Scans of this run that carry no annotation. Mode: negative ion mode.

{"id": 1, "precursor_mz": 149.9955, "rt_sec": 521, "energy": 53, "x": [76.0094, 99.1014, 106.0066, 149.9958], "rel_int": [736, 612, 709, 1000]}

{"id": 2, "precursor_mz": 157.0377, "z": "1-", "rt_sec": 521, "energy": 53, "x": [63.5892, 65.5450, 65.7343, 71.7408, 91.9745, 97.0055, 116.0373, 118.7967, 121.1879], "rel_int": [649, 723, 698, 871, 1000, 857, 857, 809, 770]}

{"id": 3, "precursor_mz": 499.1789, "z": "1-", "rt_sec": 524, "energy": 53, "x": [91.9752, 93.0463, 272.0891, 342.3484], "rel_int": [612, 595, 1000, 407]}

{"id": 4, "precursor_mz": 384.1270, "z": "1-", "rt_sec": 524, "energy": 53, "x": [51.9585, 91.9729, 194.9713, 306.1526, 334.9478], "rel_int": [274, 1000, 321, 274, 311]}

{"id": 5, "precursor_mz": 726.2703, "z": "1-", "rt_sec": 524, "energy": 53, "x": [59.9903, 91.9728, 91.9780, 93.0467, 272.0876, 335.6654, 630.4131], "rel_int": [338, 1000, 613, 368, 744, 350, 357]}

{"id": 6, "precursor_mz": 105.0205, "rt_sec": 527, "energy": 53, "x": [59.0138, 72.9933, 75.0090, 91.9763, 105.0205], "rel_int": [191, 417, 253, 55, 1000]}

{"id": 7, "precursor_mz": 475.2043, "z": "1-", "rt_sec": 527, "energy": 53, "x": [59.0501, 91.9753, 129.9615, 178.9968, 247.1703], "rel_int": [901, 1000, 871, 965, 971]}

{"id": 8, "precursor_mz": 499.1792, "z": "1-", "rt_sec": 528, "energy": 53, "x": [51.4961, 51.7821, 207.6380, 269.5505, 467.4384], "rel_int": [785, 768, 906, 1000, 925]}

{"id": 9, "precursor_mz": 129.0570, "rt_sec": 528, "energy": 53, "x": [57.4625, 57.8075, 74.4038, 84.9434, 106.1804, 110.5258, 129.0565], "rel_int": [361, 368, 470, 1000, 480, 428, 490]}

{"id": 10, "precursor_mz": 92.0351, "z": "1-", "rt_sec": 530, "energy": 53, "x": [89.9126, 92.0353], "rel_int": [78, 1000]}

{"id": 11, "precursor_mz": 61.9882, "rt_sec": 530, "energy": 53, "x": [61.9883], "rel_int": [1000]}

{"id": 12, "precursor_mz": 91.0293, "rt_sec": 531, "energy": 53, "x": [63.9378, 77.9486, 81.9493, 88.1128, 91.0296], "rel_int": [265, 259, 231, 273, 1000]}

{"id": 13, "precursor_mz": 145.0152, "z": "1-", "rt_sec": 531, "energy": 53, "x": [82.9777, 85.0300, 87.0092, 87.9258, 91.9748, 103.0404], "rel_int": [556, 1000, 845, 684, 723, 587]}

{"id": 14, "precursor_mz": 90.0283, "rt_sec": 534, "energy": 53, "x": [50.3762, 51.1370, 54.2844, 58.8572, 78.5478, 90.0285], "rel_int": [35, 27, 33, 31, 38, 1000]}

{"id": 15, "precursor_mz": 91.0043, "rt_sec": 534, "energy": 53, "x": [63.2730, 89.0731], "rel_int": [952, 1000]}

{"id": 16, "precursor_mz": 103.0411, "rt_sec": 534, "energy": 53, "x": [57.0343, 59.0136, 72.0562, 73.0295, 103.0412], "rel_int": [528, 1000, 253, 523, 801]}

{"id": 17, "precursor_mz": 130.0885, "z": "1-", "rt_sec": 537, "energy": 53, "x": [60.5006, 117.7593, 130.0882], "rel_int": [147, 144, 1000]}

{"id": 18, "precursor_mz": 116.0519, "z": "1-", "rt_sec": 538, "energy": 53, "x": [60.0798, 61.8852, 91.9711, 91.9762, 116.0520], "rel_int": [17, 15, 20, 33, 1000]}

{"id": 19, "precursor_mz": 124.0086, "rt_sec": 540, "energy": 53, "x": [79.9576, 124.0086], "rel_int": [1000, 514]}

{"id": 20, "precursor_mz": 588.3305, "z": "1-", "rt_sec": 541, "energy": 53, "x": [59.0136, 78.9594, 152.9967, 168.0449, 217.7717, 303.2333, 304.2357, 319.8219, 485.7790, 528.3102, 529.3131, 537.2579], "rel_int": [74, 853, 32, 57, 30, 43, 85, 26, 25, 58, 1000, 31]}

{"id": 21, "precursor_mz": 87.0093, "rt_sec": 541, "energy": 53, "x": [53.5923, 56.0771, 56.8707, 65.5702, 67.0773, 85.2321, 87.0092], "rel_int": [259, 253, 259, 236, 271, 274, 1000]}

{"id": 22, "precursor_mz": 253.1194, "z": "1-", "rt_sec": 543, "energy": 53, "x": [66.0349, 91.9768, 94.0308, 124.0418, 126.9777, 219.9297, 253.1194], "rel_int": [684, 137, 1000, 316, 64, 72, 604]}

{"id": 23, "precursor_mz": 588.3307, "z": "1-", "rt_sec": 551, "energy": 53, "x": [78.9593, 232.2942, 281.7850, 305.2489, 471.7045, 512.4768, 530.3184], "rel_int": [1000, 112, 125, 150, 112, 142, 542]}

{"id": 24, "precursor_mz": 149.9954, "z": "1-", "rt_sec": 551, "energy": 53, "x": [55.3736, 58.2018, 66.7555, 82.5228, 119.9164, 139.7948], "rel_int": [805, 850, 797, 888, 945, 1000]}

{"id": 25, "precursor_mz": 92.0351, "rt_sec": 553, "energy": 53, "x": [91.9743, 92.0353], "rel_int": [262, 1000]}

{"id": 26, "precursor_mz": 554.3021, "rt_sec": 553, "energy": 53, "x": [78.9594, 91.9734, 152.9972, 168.0437, 224.0696, 269.2491, 279.2328, 494.3246, 504.3103, 554.3044], "rel_int": [1000, 37, 45, 41, 55, 294, 563, 175, 416, 263]}

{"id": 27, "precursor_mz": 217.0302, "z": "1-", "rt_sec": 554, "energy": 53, "x": [50.5070, 55.9294, 56.4904, 91.9759, 92.1697, 104.6552, 111.7245, 113.3767, 135.1767, 214.3671], "rel_int": [737, 845, 761, 1000, 991, 978, 917, 908, 903, 873]}

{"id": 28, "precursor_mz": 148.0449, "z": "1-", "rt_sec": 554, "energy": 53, "x": [58.6065, 66.8439, 72.6655, 73.3669, 81.8157, 88.5517, 91.9746, 93.1881, 120.5331], "rel_int": [405, 419, 429, 479, 525, 465, 1000, 435, 501]}

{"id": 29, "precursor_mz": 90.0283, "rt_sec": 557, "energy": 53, "x": [51.0650, 52.3815, 58.7046, 63.3335, 68.0055, 90.0284], "rel_int": [32, 34, 38, 37, 41, 1000]}

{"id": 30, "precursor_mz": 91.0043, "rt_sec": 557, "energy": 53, "x": [54.7217], "rel_int": [1000]}

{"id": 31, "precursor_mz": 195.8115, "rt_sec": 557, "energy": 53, "x": [160.8433, 195.8118], "rel_int": [1000, 346]}

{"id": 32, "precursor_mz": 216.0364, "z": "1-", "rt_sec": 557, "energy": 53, "x": [58.0829, 62.9990, 99.8618, 101.9851, 139.0215], "rel_int": [716, 631, 697, 794, 1000]}

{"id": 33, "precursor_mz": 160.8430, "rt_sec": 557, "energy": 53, "x": [56.5439, 91.9741, 130.3662, 160.8432], "rel_int": [18, 70, 24, 1000]}

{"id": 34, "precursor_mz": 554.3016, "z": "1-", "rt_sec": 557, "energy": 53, "x": [78.9594, 80.9697, 88.9354, 91.9733, 107.1408, 111.9613, 123.9533, 214.2427, 239.0547, 270.2527, 279.2325, 280.2356, 505.3128], "rel_int": [1000, 40, 34, 93, 44, 33, 43, 38, 43, 50, 216, 407, 452]}

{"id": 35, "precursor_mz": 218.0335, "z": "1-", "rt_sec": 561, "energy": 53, "x": [54.0107, 55.9818, 86.9892, 91.9759, 120.0826, 172.9364], "rel_int": [328, 334, 379, 1000, 396, 420]}

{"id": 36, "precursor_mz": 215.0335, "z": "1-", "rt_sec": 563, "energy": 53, "x": [52.4078, 68.5166, 70.5377, 79.0852, 215.0333], "rel_int": [365, 324, 368, 342, 1000]}

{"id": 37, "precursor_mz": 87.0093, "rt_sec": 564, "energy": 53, "x": [59.5560, 59.7437, 65.3138, 65.4635, 66.3701, 82.1366, 87.0096], "rel_int": [248, 245, 250, 249, 252, 255, 1000]}

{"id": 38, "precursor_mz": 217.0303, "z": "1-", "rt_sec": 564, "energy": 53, "x": [53.8863, 79.7871, 99.9206, 109.3073, 126.8366, 128.2588], "rel_int": [748, 788, 830, 836, 1000, 879]}

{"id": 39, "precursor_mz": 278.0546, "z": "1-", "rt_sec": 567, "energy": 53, "x": [81.8404, 88.2330, 91.9741, 278.0547], "rel_int": [488, 504, 599, 1000]}

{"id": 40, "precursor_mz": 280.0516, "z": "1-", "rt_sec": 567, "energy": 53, "x": [51.7027, 58.6091, 71.5396, 79.5785, 161.7100], "rel_int": [811, 1000, 917, 910, 949]}

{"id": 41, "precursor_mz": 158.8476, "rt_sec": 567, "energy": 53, "x": [60.2591, 82.1438, 90.6958, 91.9729, 91.9778, 100.2011, 114.6483, 156.3303, 158.8477], "rel_int": [60, 66, 73, 107, 89, 77, 89, 85, 1000]}

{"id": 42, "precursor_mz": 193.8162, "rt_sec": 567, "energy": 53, "x": [52.3282, 60.5180, 66.7880, 70.9462, 73.5321, 83.6860, 90.6790, 101.8189, 102.5451, 105.5523, 158.8476, 187.5871], "rel_int": [219, 218, 209, 700, 218, 283, 247, 235, 232, 271, 1000, 279]}

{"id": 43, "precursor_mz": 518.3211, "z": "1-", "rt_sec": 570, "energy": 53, "x": [78.9594, 158.9339, 168.0446, 346.8508, 518.3196], "rel_int": [1000, 54, 73, 50, 76]}

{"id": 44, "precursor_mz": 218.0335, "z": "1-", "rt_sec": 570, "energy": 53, "x": [51.1195, 51.4070, 52.3367, 62.6899, 64.8718, 72.2513, 82.2320, 84.6710, 84.8194, 85.7551, 91.9731, 124.3291, 157.9497, 184.6602], "rel_int": [702, 658, 666, 642, 676, 673, 615, 767, 737, 753, 914, 752, 1000, 850]}

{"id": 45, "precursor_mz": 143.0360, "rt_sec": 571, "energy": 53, "x": [69.0346, 71.0140, 85.0301, 87.0097, 91.9725, 91.9776, 123.8896], "rel_int": [549, 876, 1000, 372, 521, 372, 343]}

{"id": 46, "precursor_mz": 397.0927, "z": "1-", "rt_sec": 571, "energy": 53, "x": [62.9947, 91.9729, 91.9782, 217.0301, 350.2451], "rel_int": [41, 76, 57, 1000, 58]}

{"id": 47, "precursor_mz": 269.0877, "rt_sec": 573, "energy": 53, "x": [67.0301, 89.0249, 112.0531, 239.8371], "rel_int": [316, 370, 1000, 167]}

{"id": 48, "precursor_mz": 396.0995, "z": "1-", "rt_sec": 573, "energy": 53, "x": [70.8973, 91.9735, 215.0334, 216.0368, 349.9030], "rel_int": [376, 374, 1000, 786, 342]}

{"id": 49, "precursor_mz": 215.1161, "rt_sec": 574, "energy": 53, "x": [79.9226, 91.9738, 141.0814, 148.9508], "rel_int": [479, 1000, 471, 538]}

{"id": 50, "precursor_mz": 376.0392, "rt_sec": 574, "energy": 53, "x": [78.9593, 91.9726, 91.9776, 117.0698, 215.0334, 233.7844, 267.3347], "rel_int": [1000, 490, 533, 449, 770, 591, 497]}

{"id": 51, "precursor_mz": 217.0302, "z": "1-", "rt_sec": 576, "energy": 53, "x": [52.1841, 58.5772, 58.6354, 61.8312, 69.7136, 76.3667, 79.1047, 87.8499, 150.0590, 217.0305], "rel_int": [305, 282, 272, 288, 319, 306, 303, 321, 323, 1000]}

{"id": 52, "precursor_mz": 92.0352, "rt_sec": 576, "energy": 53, "x": [50.5562, 55.4903, 57.8835, 60.3035, 79.2098, 81.0727, 92.0352], "rel_int": [59, 49, 61, 56, 64, 59, 1000]}

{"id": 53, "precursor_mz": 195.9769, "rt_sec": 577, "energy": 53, "x": [70.9462, 72.9434, 93.0293, 95.9613, 160.8432], "rel_int": [67, 64, 21, 20, 1000]}

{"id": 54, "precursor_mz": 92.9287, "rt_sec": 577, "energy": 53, "x": [65.0145, 79.1047, 92.9287], "rel_int": [141, 116, 1000]}

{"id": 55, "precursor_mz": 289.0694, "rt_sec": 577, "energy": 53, "x": [65.0886, 73.9847, 91.9742, 105.8518, 116.9467], "rel_int": [455, 523, 1000, 661, 526]}

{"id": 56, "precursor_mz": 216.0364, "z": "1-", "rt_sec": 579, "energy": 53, "x": [56.4931, 64.1412, 71.8528, 134.6313, 184.6611, 216.0366], "rel_int": [247, 228, 249, 304, 305, 1000]}

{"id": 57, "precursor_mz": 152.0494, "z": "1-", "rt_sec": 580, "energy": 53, "x": [50.4581, 51.0263, 52.1167, 75.4320, 80.0496, 102.7857, 104.6187, 123.0507], "rel_int": [739, 884, 746, 878, 944, 784, 839, 1000]}

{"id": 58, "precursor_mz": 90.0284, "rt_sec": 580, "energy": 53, "x": [58.5861, 58.9158, 65.5437, 71.6543, 72.0636, 90.0284], "rel_int": [33, 35, 40, 44, 35, 1000]}

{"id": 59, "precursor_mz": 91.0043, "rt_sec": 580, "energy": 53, "x": [65.2299, 68.4594], "rel_int": [908, 1000]}

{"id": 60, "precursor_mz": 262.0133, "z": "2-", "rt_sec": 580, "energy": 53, "x": [65.0029, 71.0140, 79.9578, 83.7365, 83.9766, 85.3292, 96.1271, 98.5979, 117.0361, 191.3516, 249.3277, 268.0362, 269.0454, 287.3605, 349.0038, 493.9614, 520.4472, 520.9396], "rel_int": [141, 149, 768, 158, 143, 142, 139, 139, 411, 162, 150, 226, 1000, 150, 382, 169, 197, 173]}

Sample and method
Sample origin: Rattus norvegicus
Mass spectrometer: Thermo Q Exactive Orbitrap
Sample: health: chronic social isolation (depression model); treatment: vehicle (saline); time: 3 weeks treatment; material: serum; chromatography: HILIC; SeQuant ZIC-HILIC (150 x 2.1mm,5um); group: Chronic social isolation
Dataset: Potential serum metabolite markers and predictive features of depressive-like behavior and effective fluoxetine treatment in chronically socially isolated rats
